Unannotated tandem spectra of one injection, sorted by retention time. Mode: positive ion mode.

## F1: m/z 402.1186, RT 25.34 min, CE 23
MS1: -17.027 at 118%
strong (>30%): 202.078
medium (5-30%): 59.070 132.969 143.056 203.081 209.762 234.153 265.277 304.202 341.284

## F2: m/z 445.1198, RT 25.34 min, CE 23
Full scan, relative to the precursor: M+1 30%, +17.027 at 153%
strong (>30%): 202.078 359.029
medium (5-30%): 51.953 77.062 341.017

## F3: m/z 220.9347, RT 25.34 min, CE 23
strong (>30%): 90.977 202.077
medium (5-30%): 58.996 72.032 124.011 178.210

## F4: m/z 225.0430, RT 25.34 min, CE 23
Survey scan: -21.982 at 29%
strong (>30%): 202.078 225.043
medium (5-30%): 101.965 117.925 147.912 203.083

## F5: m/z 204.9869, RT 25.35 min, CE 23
strong (>30%): 202.078 204.987
medium (5-30%): 49.057 88.978 106.010 118.914

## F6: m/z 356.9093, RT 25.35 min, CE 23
strong (>30%): 202.078 287.006
medium (5-30%): 59.073 63.049 91.057 102.015 108.906 134.972 186.213 291.077

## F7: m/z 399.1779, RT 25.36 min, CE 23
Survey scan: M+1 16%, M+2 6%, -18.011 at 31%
strong (>30%): 399.178
medium (5-30%): 202.078
weak (<5%): 79.063 96.934 377.277

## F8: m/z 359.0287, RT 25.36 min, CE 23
strong (>30%): 202.078
medium (5-30%): 124.057 217.946 232.166 279.794 310.954

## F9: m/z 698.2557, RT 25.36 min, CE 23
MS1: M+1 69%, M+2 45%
strong (>30%): 202.078
medium (5-30%): 84.946 203.082 266.763 279.858 326.942 538.401 630.136

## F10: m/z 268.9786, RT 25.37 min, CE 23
strong (>30%): 101.129 126.960 132.011 202.078 202.121 224.010 245.273

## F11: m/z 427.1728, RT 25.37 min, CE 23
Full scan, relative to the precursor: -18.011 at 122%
strong (>30%): 202.078 427.173
medium (5-30%): 119.125 125.061 131.922 232.222 406.379

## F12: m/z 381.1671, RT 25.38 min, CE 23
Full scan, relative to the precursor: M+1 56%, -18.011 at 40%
strong (>30%): 381.167
medium (5-30%): 57.063 69.001 83.946 120.162 170.014 171.995 202.078 203.082 364.811

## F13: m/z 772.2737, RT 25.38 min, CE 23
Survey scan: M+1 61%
strong (>30%): 202.078
medium (5-30%): 81.250 81.633 114.269 183.245 239.513 294.100 559.059

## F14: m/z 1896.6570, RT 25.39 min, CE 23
strong (>30%): 202.078
medium (5-30%): 208.531 263.281 417.867 547.956 754.941 888.648 914.726 936.036 1663.373

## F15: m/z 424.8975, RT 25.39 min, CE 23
strong (>30%): 202.078
medium (5-30%): 56.020 68.961 75.896 162.963 201.848 252.874 324.313

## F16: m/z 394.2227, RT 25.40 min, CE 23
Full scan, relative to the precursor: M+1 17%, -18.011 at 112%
strong (>30%): 202.077
medium (5-30%): 52.914 56.901 203.086

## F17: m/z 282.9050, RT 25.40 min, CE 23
strong (>30%): 202.078
medium (5-30%): 264.046 273.860

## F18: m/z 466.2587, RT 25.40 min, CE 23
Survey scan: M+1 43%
strong (>30%): 202.078
medium (5-30%): 51.858 149.235 158.327 158.754 203.475 270.568 287.679

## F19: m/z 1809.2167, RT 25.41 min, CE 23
strong (>30%): 202.078
medium (5-30%): 187.460 219.040 373.330 380.663 382.241 624.662 704.128 992.482 1361.201

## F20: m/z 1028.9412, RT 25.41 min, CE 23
strong (>30%): 202.078
medium (5-30%): 183.178 195.039 202.996 249.185 459.433 576.311 585.057

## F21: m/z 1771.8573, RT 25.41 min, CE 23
strong (>30%): 202.078
medium (5-30%): 180.896 236.914 403.841 596.610 851.428 1034.126 1332.917 1406.827 1503.816

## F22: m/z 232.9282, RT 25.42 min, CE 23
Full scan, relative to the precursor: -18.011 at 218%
strong (>30%): 202.078
medium (5-30%): 56.036 88.978 120.053 189.799 214.918

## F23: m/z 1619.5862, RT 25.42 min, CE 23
strong (>30%): 202.078
medium (5-30%): 157.656 215.865 591.954 624.019 776.607 1471.163

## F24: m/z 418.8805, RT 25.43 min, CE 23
strong (>30%): 202.078
medium (5-30%): 57.919 192.962 222.072 253.759 253.835 282.905 344.147

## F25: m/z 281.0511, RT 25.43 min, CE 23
strong (>30%): 202.078 281.051
medium (5-30%): 58.909 66.006 103.943 192.166

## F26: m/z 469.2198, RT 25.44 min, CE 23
strong (>30%): 202.078 469.220
medium (5-30%): 80.913 156.957 188.906 208.022 275.023

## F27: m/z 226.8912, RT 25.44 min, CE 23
strong (>30%): 202.078
medium (5-30%): 143.148 221.778

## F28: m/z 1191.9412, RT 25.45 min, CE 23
strong (>30%): 173.013 199.766 202.078 262.097 267.883 425.929 557.776 607.205 629.110 884.465

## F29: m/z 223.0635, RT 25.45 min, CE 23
strong (>30%): 202.077 223.064
medium (5-30%): 51.016 62.004 71.085 203.084

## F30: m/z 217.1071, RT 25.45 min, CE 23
strong (>30%): 155.070 202.078 217.107
medium (5-30%): 51.042 51.929 81.984 107.866 149.010 151.140 210.085

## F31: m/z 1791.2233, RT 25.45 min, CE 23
strong (>30%): 202.078 379.016
medium (5-30%): 191.960 201.934 421.837 464.721 516.147 595.292 1166.361 1426.253

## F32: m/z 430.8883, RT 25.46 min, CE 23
strong (>30%): 202.078 361.026
medium (5-30%): 80.043 106.141

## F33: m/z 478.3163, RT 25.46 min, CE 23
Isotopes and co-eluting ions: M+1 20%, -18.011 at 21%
strong (>30%): 202.078
medium (5-30%): 50.924 133.178 253.031 366.789 421.924

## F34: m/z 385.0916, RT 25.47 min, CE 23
strong (>30%): 202.078 385.092
medium (5-30%): 86.070 90.103 180.803 184.086 219.850 272.740

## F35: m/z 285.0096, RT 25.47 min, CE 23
strong (>30%): 202.078
medium (5-30%): 50.991 122.848 203.083

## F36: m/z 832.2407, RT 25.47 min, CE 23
strong (>30%): 299.061 355.070
medium (5-30%): 189.234 202.078 239.095 281.052 415.036 429.090 500.783 503.111

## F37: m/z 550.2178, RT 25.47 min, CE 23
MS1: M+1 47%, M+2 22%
strong (>30%): 202.078
medium (5-30%): 61.978 111.021 189.931 215.974 448.871

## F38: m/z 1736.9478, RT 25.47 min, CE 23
strong (>30%): 171.858 202.078 230.891 500.919 755.810 868.093 934.824

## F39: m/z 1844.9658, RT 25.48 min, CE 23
strong (>30%): 202.077
medium (5-30%): 170.891 182.121 183.421 267.170 291.220 463.372 636.220 731.018

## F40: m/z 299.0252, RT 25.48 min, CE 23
strong (>30%): 55.958 202.078 204.831
medium (5-30%): 50.935 54.082 62.892 80.073 93.023 105.023 146.833

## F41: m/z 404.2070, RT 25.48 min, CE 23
strong (>30%): 202.078
medium (5-30%): 88.034 88.093 232.858

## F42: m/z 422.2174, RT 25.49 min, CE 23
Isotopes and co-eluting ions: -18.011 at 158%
strong (>30%): 202.078
medium (5-30%): 65.098 96.919 198.977 223.910 224.267 234.072 308.793

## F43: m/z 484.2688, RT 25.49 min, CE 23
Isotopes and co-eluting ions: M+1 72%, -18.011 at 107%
strong (>30%): 202.078 484.276
medium (5-30%): 133.124 184.841 203.082 309.126 348.987 363.099 381.246 414.443

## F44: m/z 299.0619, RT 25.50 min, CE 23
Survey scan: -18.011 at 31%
strong (>30%): 202.078 299.062
medium (5-30%): 53.899 73.913 114.003 149.854

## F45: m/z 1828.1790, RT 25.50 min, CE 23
strong (>30%): 202.077
medium (5-30%): 162.155 214.673 494.601 564.638 640.789 723.907

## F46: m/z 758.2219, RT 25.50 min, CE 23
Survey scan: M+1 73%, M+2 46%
strong (>30%): 281.051 299.062 355.070 359.028 415.037 429.089 503.107
medium (5-30%): 202.078 221.085 239.095

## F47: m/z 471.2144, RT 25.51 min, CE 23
strong (>30%): 202.078 471.215
medium (5-30%): 77.954 339.395 413.678

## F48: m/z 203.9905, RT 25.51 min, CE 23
strong (>30%): 202.078 203.990
medium (5-30%): 50.896 66.025 157.074

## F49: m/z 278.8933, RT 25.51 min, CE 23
strong (>30%): 202.078
medium (5-30%): 78.967 112.150 183.846 208.215

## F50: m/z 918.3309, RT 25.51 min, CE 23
strong (>30%): 202.078
medium (5-30%): 152.943 220.843 284.895 624.721

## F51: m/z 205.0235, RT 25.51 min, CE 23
strong (>30%): 202.077 205.023
medium (5-30%): 84.063 88.978 167.813

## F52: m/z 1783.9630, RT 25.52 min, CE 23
strong (>30%): 202.078 251.151 308.098
medium (5-30%): 163.799 205.496 239.402 332.273 1156.185 1161.115 1210.120

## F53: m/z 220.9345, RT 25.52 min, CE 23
strong (>30%): 90.977 202.078
medium (5-30%): 76.970 177.028

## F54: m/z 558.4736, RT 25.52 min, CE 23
strong (>30%): 202.078
medium (5-30%): 101.079 203.081 421.652 444.215 451.390 538.351

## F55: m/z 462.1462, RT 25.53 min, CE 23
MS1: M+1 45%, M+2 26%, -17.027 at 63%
strong (>30%): 202.078
medium (5-30%): 58.017 106.049 124.038 219.940 301.760

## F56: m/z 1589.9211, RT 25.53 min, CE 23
strong (>30%): 202.078
medium (5-30%): 157.683 158.446 167.438 203.394 326.738 692.999 1041.647 1102.061 1137.425

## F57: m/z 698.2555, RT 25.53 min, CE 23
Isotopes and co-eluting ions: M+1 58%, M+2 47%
strong (>30%): 202.078 221.084
medium (5-30%): 140.127 156.813 195.159 239.096 295.105 322.947 561.432

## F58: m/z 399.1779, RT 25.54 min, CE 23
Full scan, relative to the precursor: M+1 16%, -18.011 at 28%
strong (>30%): 399.178
medium (5-30%): 202.078
weak (<5%): 57.972 59.032 151.010 172.135

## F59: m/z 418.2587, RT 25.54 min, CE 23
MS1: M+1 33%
strong (>30%): 202.078
medium (5-30%): 52.013 84.965 105.884 158.188 202.938 238.914 380.730

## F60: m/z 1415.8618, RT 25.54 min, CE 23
strong (>30%): 202.078 292.879 300.344 414.761 439.746 679.176 809.544 875.782 1285.933 1384.100

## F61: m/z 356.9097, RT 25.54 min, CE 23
strong (>30%): 68.026 73.047 202.078 285.011 287.008 321.038 322.057
medium (5-30%): 82.918 180.055

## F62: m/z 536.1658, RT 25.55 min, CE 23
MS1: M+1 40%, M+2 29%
strong (>30%): 202.077 299.062
medium (5-30%): 82.000 198.922 227.743 281.052 327.941 389.070 415.038 503.106

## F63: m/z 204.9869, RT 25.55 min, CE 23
strong (>30%): 88.978 202.078 204.987
medium (5-30%): 46.046 56.072 137.865 203.084

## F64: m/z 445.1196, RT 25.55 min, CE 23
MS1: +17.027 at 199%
strong (>30%): 202.078 359.026
medium (5-30%): 50.933 56.001 101.052

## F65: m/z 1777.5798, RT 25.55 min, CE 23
strong (>30%): 202.078 328.815 415.621 701.093 1764.670
medium (5-30%): 164.842 212.442 217.655 330.139 808.744

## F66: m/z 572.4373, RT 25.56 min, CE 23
strong (>30%): 202.078 309.692 388.047 521.924
medium (5-30%): 265.259

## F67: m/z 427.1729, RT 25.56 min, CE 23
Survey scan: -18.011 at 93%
strong (>30%): 202.078 427.172
medium (5-30%): 201.986 222.038

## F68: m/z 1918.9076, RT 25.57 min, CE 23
strong (>30%): 202.078
medium (5-30%): 161.006 281.502 283.618 368.382 377.856 470.618 530.092 606.693

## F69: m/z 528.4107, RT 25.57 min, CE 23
strong (>30%): 202.077
medium (5-30%): 57.383 57.627 64.046 64.256 72.115 79.404 498.472

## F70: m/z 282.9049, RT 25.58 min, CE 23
strong (>30%): 202.078
medium (5-30%): 59.039 60.455 60.527 63.585 106.358 197.693

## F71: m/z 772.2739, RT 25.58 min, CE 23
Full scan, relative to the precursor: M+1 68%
strong (>30%): 88.978 170.017 202.078 221.085 225.044 357.398 609.518 638.870 731.551
medium (5-30%): 136.168

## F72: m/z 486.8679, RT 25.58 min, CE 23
strong (>30%): 202.078
medium (5-30%): 94.979 213.765 280.325

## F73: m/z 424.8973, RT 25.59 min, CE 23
strong (>30%): 202.078
medium (5-30%): 69.074 117.905 162.808 337.784

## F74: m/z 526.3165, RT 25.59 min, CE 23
strong (>30%): 202.078
medium (5-30%): 65.071 105.930 134.046 248.947

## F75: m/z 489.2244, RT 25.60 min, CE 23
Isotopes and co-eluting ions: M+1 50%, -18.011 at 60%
strong (>30%): 202.078 489.225
medium (5-30%): 139.127 159.958 170.192 312.693

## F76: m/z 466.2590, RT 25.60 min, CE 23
strong (>30%): 83.942 199.089 202.078 202.895 340.993 341.726

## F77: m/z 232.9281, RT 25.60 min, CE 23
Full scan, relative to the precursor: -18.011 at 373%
strong (>30%): 69.084 81.053 88.978 202.078 203.083
medium (5-30%): 88.923

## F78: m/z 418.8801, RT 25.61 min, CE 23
strong (>30%): 202.078
medium (5-30%): 59.931 84.943 110.064 132.835

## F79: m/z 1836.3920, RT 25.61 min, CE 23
strong (>30%): 202.078 237.879 345.904 448.624
medium (5-30%): 259.631 277.454

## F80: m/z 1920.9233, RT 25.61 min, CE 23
strong (>30%): 202.078
medium (5-30%): 275.361 348.793 411.854 699.269 1037.086 1160.383 1372.010 1402.626

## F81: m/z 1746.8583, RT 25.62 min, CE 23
strong (>30%): 202.078 250.505 357.936 422.013 564.721 807.978 834.594 1575.004 1610.996 1688.604

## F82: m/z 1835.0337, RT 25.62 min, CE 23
strong (>30%): 202.078
medium (5-30%): 176.176 185.118 201.578 285.746 331.573 356.612 393.522 840.023 1083.418

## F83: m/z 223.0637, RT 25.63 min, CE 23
strong (>30%): 202.077 223.064
medium (5-30%): 49.919 54.034 55.935

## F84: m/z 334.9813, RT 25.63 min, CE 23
strong (>30%): 202.078
medium (5-30%): 70.929 92.948 133.862

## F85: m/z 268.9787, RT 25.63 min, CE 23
strong (>30%): 202.078
medium (5-30%): 103.898 130.823

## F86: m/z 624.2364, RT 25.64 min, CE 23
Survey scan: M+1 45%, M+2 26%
strong (>30%): 202.077 295.105
medium (5-30%): 243.289 245.049 388.472 601.930

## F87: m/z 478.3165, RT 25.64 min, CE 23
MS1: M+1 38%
strong (>30%): 202.078
medium (5-30%): 152.132 172.965 289.284 309.367 406.403

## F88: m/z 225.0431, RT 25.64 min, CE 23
strong (>30%): 202.078 225.043
medium (5-30%): 125.892 142.844

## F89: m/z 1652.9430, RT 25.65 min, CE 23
strong (>30%): 161.726 190.994 194.117 202.078 397.279 1237.547 1353.800
medium (5-30%): 368.739 614.719 1172.860

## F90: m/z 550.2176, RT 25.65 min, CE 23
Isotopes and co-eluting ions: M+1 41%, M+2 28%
strong (>30%): 202.077
medium (5-30%): 81.077 84.118 153.888 172.894 253.314 318.220 454.862

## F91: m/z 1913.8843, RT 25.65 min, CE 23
strong (>30%): 172.623 202.078
medium (5-30%): 156.104 159.259 175.247 209.498 301.463 438.426 1870.194

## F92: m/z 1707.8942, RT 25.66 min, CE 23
strong (>30%): 202.078 370.570 421.564 433.345 940.545 1107.032 1223.102
medium (5-30%): 249.173

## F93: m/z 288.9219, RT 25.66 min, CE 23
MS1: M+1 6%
strong (>30%): 90.977 202.078 220.935
medium (5-30%): 57.065 142.819 155.110 203.084 254.025 281.077

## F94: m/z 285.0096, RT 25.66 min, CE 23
strong (>30%): 202.077
medium (5-30%): 94.069

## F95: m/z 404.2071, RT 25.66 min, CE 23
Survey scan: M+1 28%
strong (>30%): 202.078
medium (5-30%): 64.044 101.987 142.863 325.653

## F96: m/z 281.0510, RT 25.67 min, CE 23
strong (>30%): 202.078
medium (5-30%): 97.893 146.188 208.880 250.972 281.051

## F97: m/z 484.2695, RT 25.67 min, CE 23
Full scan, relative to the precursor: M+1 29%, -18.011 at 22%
strong (>30%): 202.078 484.274
medium (5-30%): 173.122 203.082 233.001 249.068 278.919 337.172 378.692

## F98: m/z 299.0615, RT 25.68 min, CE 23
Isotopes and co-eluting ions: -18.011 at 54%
strong (>30%): 158.862 202.077 299.062
medium (5-30%): 61.019

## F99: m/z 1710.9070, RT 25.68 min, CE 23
strong (>30%): 202.078
medium (5-30%): 177.391 184.377 311.236 332.727 389.850 394.185 870.915 1242.385

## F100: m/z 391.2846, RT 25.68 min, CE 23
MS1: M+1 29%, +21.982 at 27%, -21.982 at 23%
strong (>30%): 202.078
medium (5-30%): 56.058 58.526 71.051 298.503 358.599

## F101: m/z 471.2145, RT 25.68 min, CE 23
strong (>30%): 202.078 471.214
medium (5-30%): 97.013 156.113 176.138 251.047

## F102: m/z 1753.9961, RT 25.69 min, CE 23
strong (>30%): 202.078 507.855
medium (5-30%): 165.733 265.788 303.929 326.615 543.252 548.560 685.104

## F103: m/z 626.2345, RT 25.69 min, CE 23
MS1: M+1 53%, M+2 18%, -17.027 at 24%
strong (>30%): 73.030 73.033 89.112 118.957 157.978 158.894 202.078 225.254

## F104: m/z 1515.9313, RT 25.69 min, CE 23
strong (>30%): 202.077
medium (5-30%): 218.554 338.437 385.383 655.747 976.968 1045.258

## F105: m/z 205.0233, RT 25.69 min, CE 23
strong (>30%): 88.978 202.078 205.023
medium (5-30%): 125.883 149.832 203.083

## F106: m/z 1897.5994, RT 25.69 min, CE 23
strong (>30%): 202.078 795.195
medium (5-30%): 532.045 685.752 739.132 1191.168

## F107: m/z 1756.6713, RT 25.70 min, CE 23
strong (>30%): 202.078
medium (5-30%): 222.297 239.563 242.147 381.934 605.776 767.885 1176.542

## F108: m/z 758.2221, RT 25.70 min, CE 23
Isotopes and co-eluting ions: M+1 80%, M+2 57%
strong (>30%): 299.062 355.071 359.028 415.037 429.088 503.107
medium (5-30%): 202.078 225.043 239.095 281.051

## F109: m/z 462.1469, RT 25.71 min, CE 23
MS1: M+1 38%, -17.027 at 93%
strong (>30%): 202.078
medium (5-30%): 66.944 112.061 144.893 247.199 318.257 352.901 419.835

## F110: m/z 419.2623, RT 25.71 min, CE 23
strong (>30%): 202.077
medium (5-30%): 57.033 61.241 69.624 120.385 132.680 149.210 167.426

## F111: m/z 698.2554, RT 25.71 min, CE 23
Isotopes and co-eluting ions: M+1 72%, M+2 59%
strong (>30%): 202.078 221.085 239.095 295.103 369.123
medium (5-30%): 170.899 269.100 386.855

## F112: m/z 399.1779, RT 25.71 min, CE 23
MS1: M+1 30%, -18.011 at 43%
strong (>30%): 399.178
medium (5-30%): 202.078
weak (<5%): 56.074 218.878 324.959

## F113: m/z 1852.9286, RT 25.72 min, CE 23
strong (>30%): 202.078
medium (5-30%): 235.463 377.865 385.531

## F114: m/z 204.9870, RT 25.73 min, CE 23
strong (>30%): 202.078 204.987
medium (5-30%): 48.036 76.961 86.990 88.978 170.883 171.037

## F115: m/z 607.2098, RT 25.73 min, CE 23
strong (>30%): 202.078
medium (5-30%): 97.924 203.086 232.126 258.061 323.858 384.119 456.968

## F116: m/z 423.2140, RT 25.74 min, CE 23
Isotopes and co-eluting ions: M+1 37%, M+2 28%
strong (>30%): 202.077 423.214
medium (5-30%): 76.991 143.047 170.195 220.275 289.900

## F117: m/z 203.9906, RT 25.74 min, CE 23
strong (>30%): 202.077 203.991
medium (5-30%): 47.929 128.001

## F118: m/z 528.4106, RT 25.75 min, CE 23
strong (>30%): 202.078
medium (5-30%): 56.046 62.018 84.049 103.941 139.011 192.179 259.112 291.713 313.695

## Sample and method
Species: Homo sapiens
MS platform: Thermo Orbitrap Exploris 240
Treatment: HCMV infection (TB40/E-GFP)
Material: cultured fibroblast cells
Time: 24 hours post infection
Strain: HFF-hTERT fibroblasts
This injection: sample source: Primary human fibroblast cells (HFF)
Study: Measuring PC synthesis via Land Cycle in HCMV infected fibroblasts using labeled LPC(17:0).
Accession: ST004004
